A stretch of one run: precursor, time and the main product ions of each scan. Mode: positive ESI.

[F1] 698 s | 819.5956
[
254.248 [16]
255.158 [23]
255.209 [19]
435.271 [16]
446.324 [14]
448.292 [14]
492.364 [19]
510.350 [8]
519.317 [16]
604.541 [9]
610.516 [13]
626.393 [12]
642.521 [12]
677.556 [12]
707.485 [12]
721.448 [11]
739.401 [10]
761.584 [18]
763.483 [6]
763.570 [15]
764.526 [14]
777.515 [27]
795.531 [7]
816.654 [8]
817.214 [24]
817.602 [33]
819.588 [100]
]

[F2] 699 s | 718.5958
[
170.076 [11]
216.106 [13]
238.077 [11]
276.120 [8]
290.207 [7]
292.179 [8]
319.218 [10]
320.198 [8]
333.307 [12]
342.176 [6]
354.333 [9]
364.350 [8]
404.309 [7]
423.306 [9]
432.316 [8]
472.284 [7]
476.245 [15]
483.008 [9]
507.303 [8]
507.505 [11]
515.481 [8]
551.005 [9]
579.466 [6]
589.475 [9]
599.500 [7]
600.490 [10]
603.562 [6]
607.591 [9]
618.874 [7]
658.606 [6]
659.539 [8]
662.521 [8]
699.618 [7]
716.580 [11]
716.636 [8]
718.589 [100]
]

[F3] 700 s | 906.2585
[
221.086 [18]
225.041 [36]
227.026 [6]
239.095 [50]
240.097 [11]
268.975 [7]
281.052 [16]
285.014 [11]
299.061 [28]
300.064 [14]
301.060 [7]
341.017 [18]
355.069 [100]
356.067 [13]
357.067 [21]
359.026 [61]
360.028 [11]
361.024 [10]
400.978 [9]
415.038 [19]
417.031 [8]
418.995 [6]
429.091 [55]
430.092 [21]
431.086 [13]
489.054 [12]
503.102 [8]
591.264 [8]
592.265 [8]
593.280 [8]
869.546 [7]
870.554 [11]
885.549 [6]
887.559 [7]
903.569 [10]
904.568 [12]
]

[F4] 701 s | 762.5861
[
181.123 [5]
189.124 [6]
258.131 [5]
263.146 [6]
270.123 [4]
288.127 [5]
306.131 [5]
329.279 [5]
351.169 [5]
358.067 [4]
377.263 [5]
400.971 [4]
401.148 [5]
401.214 [5]
422.319 [7]
448.354 [6]
464.254 [4]
492.324 [15]
494.353 [4]
538.327 [6]
562.384 [5]
604.455 [13]
605.444 [6]
606.479 [30]
606.527 [5]
637.529 [6]
650.460 [33]
651.455 [9]
652.471 [7]
662.507 [5]
675.510 [5]
691.608 [4]
748.578 [5]
760.603 [5]
760.778 [4]
762.585 [100]
]

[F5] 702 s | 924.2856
[
221.083 [5]
223.069 [11]
225.041 [26]
226.055 [4]
227.024 [4]
240.095 [4]
283.033 [4]
285.008 [17]
286.009 [4]
297.089 [4]
298.083 [3]
299.065 [30]
299.273 [4]
300.068 [5]
342.022 [9]
343.008 [5]
355.070 [77]
356.071 [40]
357.068 [9]
358.075 [4]
359.027 [20]
360.033 [8]
361.029 [4]
371.110 [15]
372.096 [7]
373.097 [9]
374.074 [5]
429.083 [19]
430.088 [9]
446.106 [6]
460.942 [4]
504.117 [4]
565.987 [4]
677.974 [4]
920.562 [4]
922.013 [100]
]

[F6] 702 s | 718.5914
[
210.989 [8]
215.049 [8]
229.190 [10]
240.069 [9]
299.060 [12]
321.196 [10]
327.287 [10]
355.069 [6]
359.025 [6]
361.206 [10]
364.370 [9]
366.363 [8]
377.285 [7]
377.322 [8]
381.225 [10]
393.202 [7]
412.365 [10]
488.188 [7]
488.348 [6]
494.424 [6]
521.024 [12]
548.418 [8]
562.454 [12]
615.546 [10]
618.230 [8]
618.465 [12]
618.996 [6]
647.595 [7]
653.581 [8]
675.034 [7]
715.617 [13]
716.410 [9]
716.547 [7]
716.610 [7]
716.675 [6]
718.589 [100]
]

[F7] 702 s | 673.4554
[
197.020 [13]
290.967 [5]
311.238 [10]
314.268 [12]
322.312 [8]
329.228 [11]
364.375 [10]
386.350 [16]
392.390 [32]
393.255 [14]
515.369 [12]
545.448 [12]
562.403 [7]
587.379 [10]
615.496 [44]
616.498 [21]
616.651 [7]
631.141 [13]
631.508 [9]
652.529 [9]
655.646 [11]
670.450 [12]
670.616 [100]
671.507 [9]
671.557 [47]
671.600 [29]
671.690 [10]
]

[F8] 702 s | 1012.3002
[
221.115 [19]
225.044 [15]
229.003 [17]
237.086 [28]
238.079 [23]
239.096 [12]
281.054 [14]
283.022 [17]
286.007 [13]
297.091 [28]
299.062 [41]
300.060 [22]
305.022 [15]
341.011 [17]
341.243 [10]
343.003 [13]
355.069 [100]
356.061 [19]
357.056 [26]
359.030 [57]
359.064 [11]
360.016 [16]
361.057 [18]
371.102 [48]
371.234 [11]
372.124 [27]
373.080 [29]
387.037 [12]
415.041 [12]
429.084 [27]
430.085 [23]
445.117 [19]
446.122 [24]
503.097 [12]
645.317 [11]
980.658 [11]
]

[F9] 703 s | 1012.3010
[
223.064 [22]
237.078 [96]
239.091 [17]
241.098 [13]
266.994 [11]
281.048 [18]
285.008 [20]
286.006 [18]
297.088 [27]
298.908 [13]
299.063 [42]
300.049 [12]
300.067 [11]
301.047 [19]
311.090 [24]
341.017 [39]
355.069 [100]
356.072 [82]
357.072 [30]
359.028 [59]
361.025 [12]
370.129 [17]
371.098 [53]
372.098 [21]
373.085 [15]
415.034 [28]
416.040 [13]
429.090 [57]
430.084 [15]
431.095 [13]
445.116 [23]
449.170 [12]
487.239 [13]
503.103 [12]
505.088 [12]
610.152 [17]
]

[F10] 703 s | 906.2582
[
222.082 [13]
225.045 [15]
239.095 [45]
240.099 [8]
281.055 [11]
285.009 [13]
295.100 [9]
299.060 [67]
301.058 [10]
303.015 [14]
341.018 [24]
355.071 [84]
356.074 [29]
357.067 [14]
359.028 [57]
360.030 [33]
361.026 [11]
374.086 [11]
415.031 [13]
416.042 [16]
418.030 [9]
420.994 [9]
429.087 [100]
430.090 [43]
431.094 [13]
489.047 [9]
503.106 [15]
504.117 [8]
575.260 [11]
592.273 [8]
613.164 [8]
624.244 [8]
886.561 [9]
902.542 [10]
903.547 [7]
904.567 [11]
]

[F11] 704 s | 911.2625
[
221.085 [48]
223.088 [42]
225.052 [31]
225.128 [20]
239.099 [52]
241.096 [36]
281.054 [31]
282.063 [23]
285.013 [38]
295.117 [19]
299.061 [65]
300.066 [31]
301.068 [24]
341.020 [39]
342.027 [25]
343.013 [32]
355.072 [89]
356.070 [78]
357.064 [100]
359.035 [62]
360.031 [67]
361.028 [51]
362.028 [44]
401.985 [31]
402.978 [18]
415.037 [32]
429.089 [31]
430.092 [49]
431.081 [86]
432.093 [33]
490.059 [34]
603.542 [28]
616.274 [18]
633.248 [30]
634.240 [25]
909.568 [22]
]

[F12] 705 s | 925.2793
[
223.063 [8]
224.070 [6]
225.046 [6]
242.120 [6]
267.001 [10]
285.011 [9]
287.009 [12]
298.084 [6]
299.061 [28]
341.028 [6]
355.068 [34]
356.066 [17]
357.072 [11]
359.046 [6]
359.071 [8]
360.029 [10]
361.024 [11]
371.103 [27]
372.093 [12]
373.077 [10]
374.100 [7]
393.090 [9]
415.014 [7]
429.094 [13]
430.083 [7]
504.112 [7]
545.957 [9]
562.447 [6]
570.220 [10]
628.270 [7]
645.228 [16]
646.227 [18]
679.298 [8]
680.316 [6]
922.008 [100]
923.006 [44]
]

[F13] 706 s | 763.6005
[
181.099 [3]
272.115 [4]
283.265 [3]
302.039 [4]
309.282 [3]
365.185 [4]
367.329 [3]
372.251 [4]
418.264 [4]
446.784 [3]
447.241 [3]
464.253 [3]
492.329 [4]
494.342 [6]
508.486 [3]
520.319 [3]
538.339 [5]
558.365 [3]
575.463 [4]
605.468 [3]
606.381 [4]
607.475 [6]
622.513 [4]
631.447 [4]
650.460 [17]
651.467 [10]
688.501 [4]
730.926 [4]
731.576 [63]
732.582 [27]
733.573 [9]
733.625 [4]
760.618 [4]
761.609 [5]
761.676 [3]
763.596 [100]
]

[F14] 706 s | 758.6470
[
169.123 [33]
217.040 [29]
223.056 [23]
243.137 [21]
254.150 [24]
264.057 [22]
265.246 [32]
266.057 [26]
299.055 [33]
319.234 [28]
341.018 [49]
343.218 [25]
359.023 [33]
402.326 [32]
415.048 [26]
417.305 [27]
426.411 [18]
475.001 [18]
488.453 [20]
489.326 [19]
505.452 [22]
506.476 [23]
536.446 [27]
571.450 [26]
580.392 [19]
593.257 [18]
625.463 [29]
629.532 [34]
650.461 [100]
677.409 [23]
689.597 [24]
692.581 [19]
696.613 [19]
731.586 [39]
754.583 [22]
756.580 [25]
]

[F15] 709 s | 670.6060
[
221.145 [17]
267.118 [16]
304.161 [10]
305.203 [17]
317.210 [8]
327.220 [14]
381.352 [10]
386.334 [59]
387.336 [20]
482.324 [17]
521.296 [9]
528.542 [6]
538.541 [10]
569.487 [13]
601.505 [7]
607.979 [14]
652.511 [9]
667.396 [5]
667.549 [23]
668.420 [14]
668.676 [9]
670.610 [100]
]

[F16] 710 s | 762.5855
[
176.144 [3]
191.108 [3]
270.116 [4]
279.156 [3]
351.246 [2]
352.138 [5]
410.199 [3]
426.213 [3]
446.255 [3]
448.348 [3]
464.278 [3]
474.317 [3]
520.330 [3]
538.334 [5]
539.318 [4]
576.396 [3]
580.366 [3]
600.512 [3]
604.455 [3]
605.452 [6]
606.484 [7]
607.497 [2]
608.472 [3]
650.465 [22]
651.301 [3]
651.457 [12]
652.465 [5]
660.515 [5]
706.532 [3]
731.579 [7]
732.583 [3]
759.544 [4]
759.611 [5]
760.090 [2]
760.597 [9]
762.585 [100]
]

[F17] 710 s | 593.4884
[
310.300 [10]
310.322 [11]
315.192 [100]
316.209 [13]
317.193 [12]
328.038 [10]
388.252 [6]
533.266 [10]
552.509 [10]
559.455 [8]
590.565 [10]
591.495 [5]
591.573 [12]
]

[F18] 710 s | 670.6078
[
189.163 [8]
199.145 [4]
223.204 [8]
268.179 [11]
280.181 [7]
298.259 [5]
359.021 [4]
386.338 [41]
387.345 [11]
444.314 [8]
486.372 [9]
521.147 [7]
534.418 [3]
559.415 [6]
562.217 [4]
570.415 [7]
573.396 [6]
600.640 [6]
602.890 [4]
627.434 [8]
638.400 [5]
652.490 [5]
652.562 [5]
653.595 [4]
667.519 [7]
667.550 [7]
668.441 [7]
668.526 [6]
670.602 [100]
]

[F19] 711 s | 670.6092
[
207.083 [13]
213.164 [8]
215.176 [11]
225.046 [6]
254.960 [12]
269.083 [13]
270.073 [9]
333.228 [11]
363.277 [11]
386.338 [51]
387.343 [24]
388.349 [5]
439.304 [12]
443.390 [12]
467.237 [5]
473.352 [8]
486.378 [10]
503.249 [11]
503.444 [6]
505.466 [5]
509.303 [5]
551.486 [10]
581.368 [11]
591.370 [7]
601.540 [10]
607.440 [9]
613.432 [12]
666.700 [11]
667.548 [5]
668.544 [6]
668.578 [12]
668.716 [9]
670.604 [100]
]

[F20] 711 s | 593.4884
[
315.193 [100]
315.239 [14]
316.195 [29]
318.197 [10]
327.333 [12]
329.308 [5]
337.817 [12]
339.338 [7]
482.278 [9]
503.246 [7]
533.247 [6]
534.259 [6]
558.556 [5]
559.469 [8]
577.228 [9]
577.503 [4]
590.538 [18]
591.256 [9]
591.363 [9]
591.405 [4]
593.494 [6]
]

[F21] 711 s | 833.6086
[
203.176 [17]
211.104 [16]
239.089 [11]
246.094 [15]
267.096 [16]
285.098 [24]
286.106 [8]
297.088 [12]
305.217 [12]
309.282 [8]
311.746 [5]
325.310 [12]
341.021 [9]
391.202 [12]
402.267 [14]
435.403 [19]
497.283 [14]
638.477 [16]
672.534 [6]
706.487 [9]
720.445 [8]
769.560 [8]
773.585 [5]
773.668 [11]
775.613 [6]
779.599 [13]
797.638 [7]
814.739 [9]
829.598 [9]
830.587 [8]
831.468 [9]
831.593 [36]
831.708 [13]
833.608 [100]
]

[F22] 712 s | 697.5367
[
198.103 [12]
204.109 [21]
214.142 [15]
221.114 [16]
222.972 [9]
239.126 [51]
265.191 [14]
285.004 [11]
298.281 [15]
317.173 [100]
319.333 [10]
320.320 [17]
321.290 [10]
334.284 [15]
358.218 [25]
359.029 [16]
392.384 [11]
419.237 [33]
420.267 [17]
448.301 [13]
517.419 [15]
518.420 [11]
530.480 [13]
534.500 [8]
547.439 [10]
577.509 [20]
595.465 [27]
598.495 [24]
601.675 [10]
616.369 [15]
664.619 [9]
676.585 [11]
693.550 [10]
695.506 [24]
695.599 [15]
697.538 [9]
]

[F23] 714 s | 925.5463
[
281.055 [11]
299.062 [14]
334.136 [14]
356.062 [29]
357.071 [10]
357.195 [11]
358.062 [11]
360.022 [19]
427.190 [19]
429.113 [12]
430.072 [12]
539.238 [10]
572.260 [10]
573.205 [19]
590.197 [12]
595.464 [10]
598.259 [10]
599.237 [11]
599.504 [13]
603.574 [14]
607.370 [10]
631.246 [11]
657.262 [11]
683.282 [61]
684.286 [34]
790.011 [13]
801.516 [10]
842.602 [11]
843.583 [12]
903.003 [11]
907.534 [23]
908.548 [22]
922.002 [100]
922.730 [15]
923.023 [50]
925.554 [13]
]

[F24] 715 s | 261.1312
[
185.129 [12]
261.130 [100]
]

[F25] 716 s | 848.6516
[
201.030 [9]
237.112 [9]
244.189 [7]
285.005 [8]
297.086 [11]
297.280 [7]
320.186 [6]
341.149 [10]
355.078 [17]
356.062 [6]
373.097 [5]
375.081 [7]
379.170 [7]
387.290 [6]
405.435 [8]
429.084 [5]
431.093 [4]
592.006 [7]
615.482 [6]
679.343 [7]
695.998 [5]
720.603 [10]
721.630 [4]
769.590 [7]
787.592 [4]
788.630 [6]
789.612 [8]
807.992 [20]
808.965 [4]
809.041 [5]
845.615 [9]
848.657 [100]
]

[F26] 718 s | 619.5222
[
202.164 [10]
223.092 [10]
267.051 [9]
283.259 [18]
335.189 [10]
339.184 [11]
377.339 [8]
383.018 [5]
438.289 [7]
447.422 [8]
461.287 [7]
517.463 [8]
541.316 [6]
573.393 [8]
581.256 [6]
616.497 [8]
616.570 [15]
617.533 [20]
617.582 [39]
619.526 [100]
]

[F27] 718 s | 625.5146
[
193.126 [10]
265.205 [21]
285.016 [12]
289.176 [15]
295.105 [10]
299.071 [14]
300.066 [13]
300.303 [20]
303.016 [12]
311.296 [13]
335.237 [11]
340.185 [18]
347.212 [100]
349.229 [24]
355.063 [7]
356.098 [8]
438.272 [11]
461.396 [11]
465.401 [7]
466.396 [12]
480.374 [12]
521.421 [18]
527.474 [9]
566.088 [9]
566.360 [10]
567.623 [7]
569.442 [25]
590.505 [12]
591.489 [6]
607.459 [7]
608.507 [11]
617.990 [8]
622.555 [18]
623.469 [9]
623.516 [23]
623.561 [10]
]

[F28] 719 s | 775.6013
[
184.071 [17]
223.071 [17]
259.250 [16]
263.125 [12]
288.043 [15]
293.177 [12]
299.062 [11]
300.056 [11]
301.067 [26]
305.029 [15]
315.204 [10]
355.071 [32]
356.075 [24]
357.063 [10]
359.037 [20]
375.072 [10]
377.197 [20]
392.261 [10]
429.084 [13]
431.113 [14]
433.012 [12]
461.258 [11]
503.097 [17]
533.370 [10]
539.414 [14]
550.633 [14]
589.472 [10]
646.462 [30]
742.577 [13]
760.553 [10]
772.608 [17]
772.770 [11]
773.566 [21]
773.645 [10]
774.060 [19]
775.597 [100]
]

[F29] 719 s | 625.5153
[
181.087 [8]
207.163 [13]
225.040 [15]
225.900 [7]
245.049 [9]
272.158 [4]
278.254 [9]
281.057 [10]
285.211 [7]
287.239 [9]
289.943 [7]
297.077 [7]
300.072 [9]
320.155 [8]
344.247 [14]
347.216 [100]
348.218 [22]
359.018 [7]
363.112 [7]
371.094 [5]
395.087 [7]
411.353 [7]
455.097 [9]
502.429 [4]
519.146 [4]
554.494 [10]
555.509 [11]
579.447 [9]
594.447 [4]
601.534 [4]
622.432 [7]
622.488 [6]
622.591 [4]
623.355 [8]
623.514 [21]
623.547 [19]
]

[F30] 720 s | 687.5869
[
178.164 [11]
218.032 [12]
237.143 [12]
249.086 [11]
249.183 [23]
268.265 [10]
271.054 [14]
281.049 [13]
282.277 [12]
297.276 [16]
299.066 [13]
356.074 [13]
359.023 [11]
361.020 [14]
364.382 [15]
393.313 [9]
403.283 [17]
409.253 [11]
412.361 [11]
509.409 [13]
547.429 [11]
597.490 [12]
599.499 [22]
601.513 [13]
621.533 [13]
631.495 [11]
640.378 [10]
651.587 [17]
658.581 [12]
666.573 [14]
671.447 [9]
671.565 [12]
673.577 [13]
685.435 [100]
685.486 [12]
685.547 [39]
]

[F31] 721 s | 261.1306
[
175.083 [9]
176.118 [12]
186.091 [10]
261.129 [100]
]

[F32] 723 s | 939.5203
[
217.110 [15]
219.116 [17]
491.249 [19]
507.248 [9]
513.224 [17]
529.213 [29]
530.219 [19]
534.218 [15]
535.234 [50]
536.231 [20]
539.216 [10]
540.232 [13]
557.221 [16]
573.212 [17]
574.223 [12]
585.201 [21]
616.241 [9]
617.244 [15]
618.249 [17]
624.048 [10]
628.193 [11]
659.224 [12]
661.218 [25]
699.265 [13]
708.600 [11]
813.534 [100]
814.431 [11]
814.533 [62]
815.540 [22]
835.519 [35]
836.512 [17]
872.761 [11]
882.731 [12]
935.589 [17]
937.723 [15]
939.533 [47]
]

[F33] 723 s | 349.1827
[
186.087 [5]
192.939 [8]
216.115 [7]
303.142 [9]
317.173 [4]
349.182 [100]
]

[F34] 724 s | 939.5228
[
191.180 [13]
218.113 [12]
266.993 [21]
381.890 [11]
423.198 [11]
512.134 [15]
513.220 [33]
514.220 [12]
529.221 [15]
535.228 [72]
536.239 [39]
537.255 [12]
539.209 [16]
541.213 [16]
557.235 [16]
557.269 [18]
558.218 [28]
573.221 [23]
574.218 [13]
585.211 [16]
617.224 [27]
661.224 [36]
662.219 [19]
685.950 [12]
768.511 [12]
813.526 [100]
814.531 [77]
815.533 [46]
826.677 [13]
835.502 [39]
836.508 [21]
856.867 [11]
896.558 [19]
935.672 [16]
937.727 [13]
939.516 [58]
]

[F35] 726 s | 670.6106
[
213.172 [6]
217.106 [5]
225.219 [4]
232.911 [6]
261.164 [8]
279.223 [5]
311.059 [7]
336.276 [3]
359.010 [5]
386.339 [47]
387.346 [19]
419.212 [6]
473.395 [5]
485.328 [3]
485.366 [3]
486.367 [7]
505.464 [4]
524.390 [4]
525.411 [4]
551.501 [4]
552.500 [6]
562.414 [4]
566.771 [5]
575.510 [11]
585.524 [4]
605.328 [4]
619.280 [3]
639.447 [5]
651.553 [4]
653.542 [5]
665.730 [4]
667.555 [15]
667.609 [4]
668.569 [11]
668.625 [4]
670.609 [100]
]

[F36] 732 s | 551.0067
[
177.027 [74]
235.117 [51]
263.238 [55]
268.906 [89]
272.810 [98]
297.814 [67]
316.084 [59]
332.809 [58]
335.818 [52]
354.943 [63]
355.267 [53]
386.458 [94]
406.971 [82]
431.705 [64]
455.954 [55]
463.472 [62]
476.536 [54]
479.814 [59]
492.652 [59]
499.735 [91]
510.475 [80]
511.965 [47]
532.102 [100]
543.894 [50]
547.487 [90]
548.493 [53]
549.475 [54]
]

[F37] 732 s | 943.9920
[
337.052 [14]
351.870 [15]
370.966 [15]
465.028 [12]
501.940 [18]
508.441 [13]
518.260 [10]
563.758 [17]
576.505 [20]
584.136 [12]
603.537 [16]
604.518 [18]
606.472 [12]
610.728 [20]
631.674 [16]
640.440 [11]
646.028 [13]
646.607 [15]
652.145 [14]
664.632 [17]
665.612 [11]
682.627 [28]
683.636 [20]
684.639 [14]
688.597 [17]
724.672 [12]
749.551 [14]
779.342 [12]
780.448 [12]
788.524 [11]
802.897 [11]
804.334 [22]
824.347 [11]
827.008 [11]
884.633 [11]
943.987 [100]
]

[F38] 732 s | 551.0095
[
184.073 [86]
229.974 [49]
257.823 [61]
312.254 [47]
332.135 [61]
341.184 [48]
351.009 [60]
351.969 [53]
360.932 [45]
367.964 [62]
375.989 [66]
376.453 [80]
397.986 [70]
407.321 [69]
419.705 [51]
423.985 [70]
424.458 [66]
441.468 [100]
482.925 [45]
485.007 [53]
498.021 [48]
515.722 [51]
523.946 [47]
543.904 [64]
545.976 [49]
]

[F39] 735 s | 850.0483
[
204.886 [7]
214.920 [9]
268.209 [6]
289.926 [8]
302.129 [8]
339.198 [9]
365.100 [6]
381.949 [8]
423.280 [7]
445.855 [12]
491.179 [9]
523.463 [45]
549.574 [8]
555.194 [9]
592.375 [11]
613.315 [8]
627.096 [6]
633.996 [8]
636.144 [9]
640.802 [7]
655.074 [7]
670.994 [6]
672.669 [6]
679.549 [7]
685.333 [7]
687.603 [8]
693.424 [8]
715.917 [7]
716.568 [7]
721.354 [7]
732.479 [8]
738.009 [7]
744.376 [14]
786.716 [8]
807.997 [100]
809.003 [37]
]

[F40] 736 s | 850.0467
[
216.930 [5]
218.939 [7]
232.934 [8]
240.954 [6]
250.939 [6]
257.128 [5]
308.959 [5]
376.080 [6]
474.230 [5]
523.293 [5]
523.469 [7]
548.489 [13]
551.121 [8]
551.520 [5]
566.103 [8]
573.569 [8]
587.386 [8]
594.768 [6]
636.593 [7]
651.658 [6]
664.661 [6]
675.587 [8]
675.977 [15]
724.426 [5]
725.558 [8]
749.024 [6]
762.445 [6]
765.560 [7]
768.857 [7]
788.700 [8]
807.995 [100]
809.015 [24]
810.012 [7]
827.392 [9]
832.484 [6]
834.386 [7]
]

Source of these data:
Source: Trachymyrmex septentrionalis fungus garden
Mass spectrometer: maXis
Study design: Fungus garden samples from the ant Trachymyrmex septentrionalis were collected at several sites and extracted for untargeted LC-MS/MS. The data serve as a test set for the Network Annotation Propagation tool, with no experimental comparison.
Sample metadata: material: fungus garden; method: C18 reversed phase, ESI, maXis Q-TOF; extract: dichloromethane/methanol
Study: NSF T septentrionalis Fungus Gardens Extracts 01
